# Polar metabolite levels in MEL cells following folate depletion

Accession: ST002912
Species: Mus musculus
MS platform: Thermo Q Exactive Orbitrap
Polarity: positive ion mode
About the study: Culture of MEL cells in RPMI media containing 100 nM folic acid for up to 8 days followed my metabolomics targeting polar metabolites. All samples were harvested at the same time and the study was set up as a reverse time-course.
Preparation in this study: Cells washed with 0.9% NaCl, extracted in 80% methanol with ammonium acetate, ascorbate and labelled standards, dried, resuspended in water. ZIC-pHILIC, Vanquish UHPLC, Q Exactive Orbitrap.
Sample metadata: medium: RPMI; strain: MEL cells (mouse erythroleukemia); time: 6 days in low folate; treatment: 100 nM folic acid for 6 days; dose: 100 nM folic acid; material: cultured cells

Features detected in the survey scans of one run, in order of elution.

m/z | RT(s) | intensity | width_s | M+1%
500.023 | 648 | 2.8e5 | 13 | -
278.063 | 648 | 2.3e5 | 21 | -
618.198 | 648 | 2.0e5 | 41 | -
253.103 | 648 | 1.9e5 | 20 | -
109.028 | 648 | 1.9e5 | 14 | -
196.082 | 648 | 1.4e5 | 16 | -
706.369 | 648 | 1.3e5 | 18 | -
617.697 | 648 | 1.1e5 | 14 | -
207.005 | 648 | 1.1e5 | 12 | -
203.007 | 648 | 1.1e5 | 30 | -
277.199 | 648 | 1.0e5 | 255 | -
313.143 | 648 | 8.9e4 | 198 | 30
263.053 | 648 | 7.9e4 | 13 | -
225.071 | 648 | 6.5e4 | 28 | -
255.118 | 648 | 6.1e4 | 30 | -
430.861 | 648 | 5.8e4 | 10 | -
228.123 | 648 | 5.7e4 | 21 | -
275.934 | 648 | 5.5e4 | 14 | -
240.925 | 650 | 6.7e4 | 12 | -
406.103 | 650 | 6.5e4 | 12 | -
357.055 | 651 | 2.5e5 | 12 | -
388.030 | 653 | 1.7e5 | 14 | 7
854.120 | 653 | 9.0e4 | 12 | -
631.149 | 653 | 8.7e4 | 12 | -
380.131 | 653 | 8.3e4 | 12 | -
402.977 | 653 | 6.7e4 | 16 | -
245.056 | 653 | 6.6e4 | 9 | -
171.005 | 653 | 6.5e4 | 9 | -
233.915 | 653 | 5.7e4 | 12 | -
746.098 | 655 | 1.8e5 | 14 | -
225.016 | 655 | 1.3e5 | 18 | -
313.029 | 655 | 1.1e5 | 11 | -
152.071 | 655 | 1.0e5 | 16 | -
243.134 | 655 | 1.0e5 | 14 | -
203.053 | 655 | 8.9e4 | 14 | -
210.076 | 655 | 8.5e4 | 25 | -
116.053 | 655 | 6.5e4 | 32 | -
364.136 | 655 | 5.4e4 | 23 | -
725.926 | 657 | 8.4e4 | 11 | -
198.076 | 657 | 6.8e4 | 12 | -
170.117 | 657 | 6.3e4 | 30 | -
447.067 | 658 | 2.0e5 | 11 | -
432.129 | 658 | 1.6e5 | 13 | 10
219.005 | 659 | 2.9e5 | 14 | -
237.015 | 659 | 2.7e5 | 14 | -
399.250 | 659 | 2.3e5 | 209 | -
198.097 | 659 | 1.9e5 | 16 | -
257.153 | 659 | 1.8e5 | 10 | -
628.950 | 659 | 1.7e5 | 16 | -
239.148 | 659 | 1.3e5 | 298 | -
262.139 | 659 | 1.1e5 | 13 | -
245.076 | 659 | 1.0e5 | 11 | -
214.099 | 659 | 9.0e4 | 30 | -
228.232 | 659 | 8.4e4 | 246 | -
342.103 | 659 | 7.7e4 | 19 | -
768.031 | 659 | 7.4e4 | 9 | -
269.211 | 659 | 6.8e4 | 158 | -
336.105 | 659 | 6.3e4 | 18 | -
286.117 | 659 | 6.1e4 | 30 | -
318.081 | 659 | 5.9e4 | 11 | -
260.044 | 661 | 1.6e5 | 10 | -
230.042 | 662 | 4.2e5 | 16 | -
139.018 | 662 | 3.5e5 | 23 | -
123.040 | 662 | 2.2e5 | 21 | -
710.035 | 662 | 2.1e5 | 11 | -
276.155 | 662 | 1.8e5 | 14 | -
184.083 | 662 | 8.4e4 | 44 | -
82.014 | 662 | 7.6e4 | 16 | -
227.115 | 662 | 6.6e4 | 14 | -
380.111 | 662 | 5.9e4 | 14 | -
338.341 | 664 | 6.9e5 | 190 | 26
508.041 | 664 | 6.9e5 | 13 | 12
262.050 | 664 | 6.4e5 | 25 | -
627.948 | 664 | 6.0e5 | 16 | -
525.029 | 664 | 2.8e5 | 14 | 17
601.952 | 664 | 2.7e5 | 16 | -
508.052 | 664 | 2.4e5 | 13 | -
218.984 | 664 | 1.9e5 | 32 | -
643.926 | 664 | 1.9e5 | 18 | -
508.064 | 664 | 1.2e5 | 15 | -
450.018 | 664 | 1.2e5 | 28 | -
230.065 | 664 | 9.6e4 | 11 | -
629.947 | 664 | 9.5e4 | 18 | -
291.047 | 664 | 9.5e4 | 16 | -
136.931 | 664 | 8.8e4 | 25 | -
287.080 | 664 | 5.7e4 | 9 | -
269.053 | 665 | 8.1e4 | 11 | -
366.037 | 665 | 6.7e4 | 10 | -
370.097 | 665 | 6.0e4 | 16 | -
97.991 | 666 | 6.5e5 | 21 | -
560.924 | 666 | 5.3e5 | 16 | -
205.082 | 666 | 5.2e5 | 16 | -
794.058 | 666 | 4.4e5 | 11 | 29
551.952 | 666 | 3.7e5 | 16 | 27
309.045 | 666 | 3.4e5 | 15 | 3
553.060 | 666 | 3.1e5 | 16 | -
172.116 | 666 | 2.2e5 | 258 | -
567.969 | 666 | 2.2e5 | 18 | -
177.958 | 666 | 2.0e5 | 30 | -
304.161 | 666 | 1.9e5 | 9 | -
